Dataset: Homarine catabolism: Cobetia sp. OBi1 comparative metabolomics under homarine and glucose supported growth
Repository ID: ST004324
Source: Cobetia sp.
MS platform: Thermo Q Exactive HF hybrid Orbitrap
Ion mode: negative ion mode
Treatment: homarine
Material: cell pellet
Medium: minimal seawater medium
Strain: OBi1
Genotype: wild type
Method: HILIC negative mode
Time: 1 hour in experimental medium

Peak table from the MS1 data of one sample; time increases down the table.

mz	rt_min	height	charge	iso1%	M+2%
76.987	8.05	7.1e4	-	-	-
121.040	8.05	6.8e4	-	-	-
137.035	8.05	6.6e4	-	-	-
177.077	8.05	6.0e4	-	-	-
61.027	8.05	5.9e4	-	-	-
69.008	8.05	5.9e4	-	-	-
149.046	8.05	5.7e4	-	-	-
144.056	8.05	5.6e4	-	-	-
119.024	8.05	4.4e4	-	-	-
256.086	8.06	3.0e4	-	-	-
434.835	8.06	3.0e4	-	-	-
93.019	8.08	6.5e4	-	-	-
96.019	8.08	3.0e4	-	-	-
212.877	8.10	6.5e4	-	-	-
74.024	8.10	6.1e4	-	-	-
61.027	8.10	6.1e4	-	-	-
96.911	8.10	5.5e4	-	-	-
99.044	8.10	3.9e4	-	-	-
113.060	8.10	3.7e4	-	-	-
91.039	8.12	4.1e4	-	-	-
116.958	8.12	3.4e4	-	-	-
303.887	8.14	6.8e4	-	-	-
115.014	8.14	4.7e4	-	-	-
124.000	8.14	3.0e4	-	-	-
129.060	8.15	3.1e4	-	-	-
84.027	8.15	2.9e4	-	-	-
173.957	8.17	8.6e4	-	-	-
95.984	8.17	4.3e4	-	-	-
276.864	8.17	4.0e4	-	-	-
160.948	8.17	3.4e4	-	-	-
114.935	8.19	2.6e5	-	-	-
101.023	8.19	1.4e5	-	-	-
140.985	8.19	1.3e5	-	-	-
105.935	8.19	3.2e4	-	-	-
139.974	8.19	2.8e4	-	-	-
255.881	8.21	2.0e5	-	-	-
198.798	8.21	4.1e4	-	-	-
61.005	8.21	3.8e4	-	-	-
274.866	8.21	3.7e4	-	-	-
88.039	8.21	3.7e4	-	-	-
88.003	8.22	1.9e5	-	-	-
124.121	8.22	9.1e4	-	-	-
194.939	8.22	6.9e4	-	-	-
103.014	8.24	4.5e4	-	-	-
116.071	8.26	1.6e5	-	-	-
243.082	8.26	8.1e4	-	-	-
410.837	8.26	7.8e4	-	-	-
408.839	8.26	6.5e4	-	-	-
300.009	8.26	6.1e4	-	-	-
129.030	8.26	4.0e4	-	-	-
256.086	8.26	3.0e4	-	-	-
235.953	8.28	5.7e4	-	-	-
174.954	8.28	4.4e4	-	-	-
256.886	8.28	4.0e4	-	-	-
261.984	8.28	3.2e4	-	-	-
257.734	8.29	2.4e5	-	-	-
259.732	8.29	2.0e5	-	-	-
110.035	8.29	1.8e5	-	-	-
256.879	8.29	1.4e5	-	-	-
255.736	8.29	9.6e4	-	-	-
261.729	8.29	8.4e4	-	-	-
157.011	8.29	6.0e4	-	-	-
144.056	8.29	5.7e4	-	-	-
198.078	8.29	5.6e4	-	-	-
334.856	8.29	5.2e4	-	-	-
127.896	8.29	4.6e4	-	-	-
94.996	8.29	4.4e4	-	-	-
187.062	8.29	4.2e4	-	-	-
163.896	8.29	3.1e4	-	-	-
202.073	8.29	3.0e4	-	-	-
145.051	8.31	2.9e5	-	-	-
120.056	8.31	1.9e5	-	-	-
65.013	8.31	1.8e5	-	-	-
105.045	8.31	1.7e5	-	-	-
130.040	8.31	1.6e5	-	-	-
131.035	8.31	1.4e5	-	-	-
134.035	8.31	1.4e5	-	-	-
171.067	8.31	1.4e5	-	-	-
148.051	8.31	1.4e5	-	-	-
121.051	8.31	1.2e5	-	-	-
118.040	8.31	1.2e5	-	-	-
159.067	8.31	1.1e5	-	-	-
157.051	8.31	1.0e5	-	-	-
107.024	8.31	1.0e5	-	-	-
124.050	8.31	1.0e5	-	-	-
186.078	8.31	9.6e4	-	-	-
162.067	8.31	7.0e4	-	-	-
147.067	8.31	6.9e4	-	-	-
108.019	8.31	6.7e4	-	-	-
175.062	8.31	6.2e4	-	-	-
84.019	8.31	5.8e4	-	-	-
94.913	8.31	5.0e4	-	-	-
108.056	8.31	4.8e4	-	-	-
172.062	8.31	4.6e4	-	-	-
90.009	8.31	4.3e4	-	-	-
67.029	8.31	3.6e4	-	-	-
184.062	8.31	3.4e4	-	-	-
61.009	8.31	3.2e4	-	-	-
76.987	8.33	1.2e5	-	-	-
258.081	8.34	2.9e4	-	-	-
138.874	8.36	2.0e5	-	-	-
253.884	8.36	2.0e5	-	-	-
61.115	8.36	1.5e5	-	-	-
348.870	8.36	6.6e4	-	-	-
227.057	8.36	2.9e4	-	-	-
94.740	8.36	2.9e4	-	-	-
201.113	8.36	2.9e4	-	-	-
143.070	8.36	2.9e4	-	-	-
213.783	8.38	1.9e5	-	-	-
125.899	8.38	1.1e5	-	-	-
136.012	8.38	8.2e4	-	-	-
140.871	8.38	5.8e4	-	-	-
217.779	8.38	4.3e4	-	-	-
124.121	8.39	1.8e5	-	-	-
176.817	8.39	1.2e5	-	-	-
180.812	8.39	8.3e4	-	-	-
346.872	8.39	8.1e4	-	-	-
61.027	8.39	5.8e4	-	-	-
178.815	8.41	1.6e5	-	-	-
136.876	8.41	1.6e5	-	-	-
215.781	8.41	1.4e5	-	-	-
211.786	8.41	1.2e5	-	-	-
61.006	8.41	3.9e4	-	-	-
436.833	8.41	3.2e4	-	-	-
101.034	8.41	3.2e4	-	-	-
336.327	8.41	3.0e4	-	-	-
98.955	8.43	4.0e4	-	-	-
150.041	8.46	9.9e4	-	-	-
88.987	8.46	4.6e4	-	-	-
174.906	8.48	2.1e5	-	-	-
312.926	8.48	6.8e4	-	-	-
314.924	8.48	4.6e4	-	-	-
94.962	8.48	3.9e4	-	-	-
261.984	8.48	3.0e4	-	-	-
176.904	8.49	2.6e5	-	-	-
61.017	8.49	1.5e5	-	-	-
227.067	8.49	4.8e4	-	-	-
119.024	8.49	3.2e4	-	-	-
189.016	8.51	7.5e4	-	-	-
266.979	8.51	4.8e4	-	-	-
121.040	8.51	4.6e4	-	-	-
214.080	8.53	1.3e5	-	-	-
161.045	8.53	5.4e4	-	-	-
170.996	8.53	3.5e4	-	-	-
243.062	8.55	8.5e4	-	-	-
268.976	8.55	7.1e4	-	-	-
171.831	8.56	2.5e5	-	-	-
61.001	8.56	2.5e5	-	-	-
74.961	8.56	7.7e4	-	-	-
273.101	8.56	4.0e4	-	-	-
103.014	8.56	3.5e4	-	-	-
151.025	8.58	2.1e5	-	-	-
110.035	8.58	1.1e5	-	-	-
173.828	8.58	8.9e4	-	-	-
256.059	8.58	8.8e4	-	-	-
174.946	8.58	6.5e4	-	-	-
114.894	8.58	6.2e4	-	-	-
172.948	8.58	5.0e4	-	-	-
162.066	8.58	4.1e4	-	-	-
152.035	8.58	3.7e4	-	-	-
76.958	8.58	3.6e4	-	-	-
118.889	8.58	2.9e4	-	-	-
164.034	8.60	4.3e4	-	-	-
156.042	8.60	3.9e4	-	-	-
218.103	8.60	2.8e4	-	-	-
61.027	8.61	5.2e4	-	-	-
242.103	8.61	4.7e4	-	-	-
238.128	8.61	3.0e4	-	-	-
270.974	8.63	4.4e4	-	-	-
329.153	8.63	3.4e4	-	-	-
116.892	8.65	5.4e4	-	-	-
269.055	8.65	3.6e4	-	-	-
152.883	8.65	3.2e4	-	-	-
376.867	8.66	3.6e4	-	-	-
155.910	8.68	5.8e4	-	-	-
210.938	8.68	5.1e4	-	-	-
114.935	8.70	1.8e5	-	-	-
96.921	8.70	1.0e5	-	-	-
92.024	8.72	2.6e5	-	-	-
163.062	8.72	1.6e5	-	-	-
131.035	8.72	1.5e5	-	-	-
136.051	8.72	1.5e5	-	-	-
121.051	8.72	1.4e5	-	-	-
130.040	8.72	1.3e5	-	-	-
133.051	8.72	1.3e5	-	-	-
122.035	8.72	1.2e5	-	-	-
93.008	8.72	1.1e5	-	-	-
157.051	8.72	1.0e5	-	-	-
66.009	8.72	9.3e4	-	-	-
132.899	8.72	7.1e4	-	-	-
177.078	8.72	7.0e4	-	-	-
189.077	8.72	6.1e4	-	-	-
198.078	8.72	5.0e4	-	-	-
67.029	8.72	4.4e4	-	-	-
116.024	8.72	4.2e4	-	-	-
187.061	8.72	4.0e4	-	-	-
149.046	8.72	3.7e4	-	-	-
133.040	8.72	3.2e4	-	-	-
225.026	8.73	1.3e5	-	-	-
211.931	8.73	1.3e5	1	20	-
